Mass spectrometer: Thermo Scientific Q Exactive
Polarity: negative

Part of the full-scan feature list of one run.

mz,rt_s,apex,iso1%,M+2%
118.066,178,3.8e4,-,-
254.015,179,2.1e5,-,-
144.045,179,1.2e5,-,-
208.985,179,3.0e5,-,-
234.976,179,9.8e4,-,-
236.971,179,4.5e4,-,-
144.992,179,4.2e4,-,-
157.077,179,4.1e4,-,-
79.957,180,4.0e5,-,-
114.936,180,2.4e5,-,-
322.069,180,1.0e5,-,-
418.001,180,5.1e4,-,-
153.056,180,3.6e4,-,-
310.996,180,3.6e4,-,-
112.041,181,1.4e5,-,-
137.024,181,1.3e5,-,-
165.056,181,5.8e4,-,-
121.072,181,5.2e4,-,-
343.118,181,4.5e4,-,-
173.118,181,4.0e4,-,-
456.202,181,3.5e4,-,-
124.051,181,3.4e5,-,-
116.044,181,7.6e4,-,-
130.040,182,2.4e5,-,-
74.024,182,9.7e4,-,-
137.036,182,8.5e4,-,-
273.000,182,4.0e4,-,-
116.035,182,2.9e5,-,-
237.207,182,9.0e4,-,-
128.082,182,7.6e4,-,-
173.057,183,1.1e5,-,-
233.103,183,1.0e5,-,-
180.981,183,7.0e4,-,-
110.025,183,6.9e4,-,-
215.104,183,6.9e4,-,-
279.094,183,6.2e4,-,-
163.061,183,5.3e4,-,-
319.140,183,3.9e4,-,-
227.092,183,3.8e4,-,-
216.099,184,3.9e5,10,-
360.071,184,3.4e5,12,-
171.066,184,3.1e5,-,-
349.080,184,2.8e5,14,-
384.088,184,1.6e5,-,-
231.087,184,1.6e5,-,-
227.937,184,1.3e5,-,-
319.094,184,1.3e5,-,-
200.020,184,1.1e5,-,-
238.088,184,1.1e5,-,-
149.045,184,1.0e5,-,-
215.056,184,9.2e4,-,-
250.068,184,8.1e4,-,-
215.129,184,7.0e4,-,-
229.072,184,7.0e4,-,-
199.061,184,6.1e4,-,-
142.051,184,6.1e4,-,-
215.067,184,6.0e4,-,-
145.062,184,5.9e4,-,-
133.014,184,5.0e4,-,-
276.055,184,4.9e4,-,-
239.023,184,4.4e4,-,-
220.976,184,4.4e4,-,-
364.102,184,4.2e4,-,-
197.082,184,3.9e4,-,-
287.114,184,3.9e4,-,-
143.071,184,3.9e5,-,-
231.098,184,3.7e5,-,-
238.039,184,2.6e5,-,-
144.958,184,2.4e5,-,-
181.014,184,2.4e5,-,-
219.087,184,2.4e5,-,-
350.109,184,2.1e5,-,-
203.092,184,1.7e5,-,-
184.958,184,1.5e5,-,-
144.030,184,1.5e5,-,-
201.113,184,1.4e5,-,-
93.035,184,1.3e5,-,-
278.070,184,1.3e5,-,-
217.108,184,1.1e5,-,-
127.077,184,1.1e5,-,-
245.103,184,1.1e5,-,-
199.038,184,1.0e5,-,-
102.020,184,1.0e5,-,-
263.113,184,9.3e4,-,-
299.092,184,8.7e4,-,-
261.098,184,7.4e4,-,-
81.953,184,6.7e4,-,-
181.029,184,6.6e4,-,-
144.067,184,6.3e4,-,-
475.190,184,6.2e4,-,-
262.003,184,6.1e4,-,-
273.098,184,5.7e4,-,-
157.014,184,5.5e4,-,-
127.051,184,5.4e4,-,-
245.066,184,5.2e4,-,-
122.025,184,5.2e4,-,-
111.947,184,5.0e4,-,-
170.046,184,4.9e4,-,-
257.103,184,4.7e4,-,-
287.034,184,4.6e4,-,-
230.103,184,4.4e4,-,-
132.030,184,4.0e4,-,-
96.960,185,2.8e5,-,-
201.077,185,2.5e5,-,-
157.050,185,2.0e5,-,-
154.966,185,1.9e5,-,-
125.004,185,1.7e5,-,-
199.097,185,1.6e5,-,-
527.134,185,1.5e5,24,-
259.073,185,1.4e5,-,-
217.072,185,1.2e5,-,-
179.056,185,1.0e5,-,-
221.067,185,9.6e4,-,-
201.040,185,9.6e4,-,-
168.981,185,9.4e4,-,-
213.077,185,8.6e4,-,-
173.093,185,7.7e4,-,-
182.997,185,7.6e4,-,-
249.098,185,7.2e4,-,-
247.082,185,6.7e4,-,-
349.038,185,5.9e4,-,-
231.124,185,5.5e4,-,-
235.082,185,5.4e4,-,-
231.081,185,5.3e4,-,-
126.020,185,5.1e4,-,-
250.039,185,5.0e4,-,-
251.018,185,4.8e4,-,-
76.012,185,4.6e4,-,-
233.067,185,4.5e4,-,-
167.002,185,4.3e4,-,-
169.050,185,4.3e4,-,-
243.087,185,4.0e4,-,-
462.059,185,3.8e4,-,-
378.101,185,3.8e4,-,-
125.007,185,3.4e5,-,-
252.055,185,2.5e5,-,-
265.083,185,2.4e5,-,-
191.020,185,1.2e5,-,-
203.056,185,1.2e5,-,-
238.091,185,1.1e5,-,-
229.108,185,7.4e4,-,-
210.008,185,6.7e4,-,-
80.965,185,6.7e4,-,-
177.040,185,6.0e4,-,-
156.030,185,5.2e4,-,-
108.029,185,5.1e4,-,-
220.028,185,4.9e4,-,-
247.119,185,4.6e4,-,-
95.980,185,4.1e4,-,-
139.051,185,4.0e4,-,-
252.018,185,3.8e4,-,-
171.030,185,3.7e4,-,-
371.020,185,3.6e4,-,-
245.139,185,3.6e4,-,-
140.035,186,3.0e5,-,-
99.006,186,2.7e5,-,-
96.045,186,2.5e5,-,-
184.025,186,2.1e5,-,-
209.012,186,1.2e5,-,-
194.997,186,1.1e5,-,-
135.895,186,6.9e4,-,-
100.040,186,6.0e4,-,-
166.018,186,5.6e4,-,-
185.045,186,5.5e4,-,-
200.986,186,5.3e4,-,-
125.061,186,5.1e4,-,-
121.072,186,5.1e4,-,-
125.097,186,5.1e4,-,-
207.956,186,4.3e4,-,-
137.987,186,4.1e4,-,-
225.023,186,4.0e4,-,-
122.976,186,3.9e5,-,-
175.061,186,3.6e5,-,-
106.981,186,1.6e5,-,-
150.023,186,1.5e5,-,-
183.066,186,6.8e4,-,-
246.005,186,5.5e4,-,-
144.075,186,4.1e4,-,-
96.009,186,3.8e4,-,-
158.009,187,2.0e5,-,-
124.991,187,1.2e5,-,-
166.996,187,6.1e4,-,-
174.085,187,4.4e4,-,-
268.050,187,3.9e4,-,-
141.092,187,3.7e4,-,-
182.009,188,8.6e4,-,-
146.054,188,4.6e4,-,-
94.030,188,1.2e5,-,-
191.056,188,1.2e5,-,-
86.025,188,1.1e5,-,-
114.020,188,8.4e4,-,-
97.029,188,6.2e4,-,-
228.088,188,4.8e4,-,-
105.046,188,4.4e4,-,-
266.081,188,3.7e4,-,-
254.034,189,2.1e5,-,-
202.072,189,1.9e5,-,-
136.892,189,1.7e5,-,-
246.046,189,5.9e4,-,-
156.067,189,3.7e4,-,-
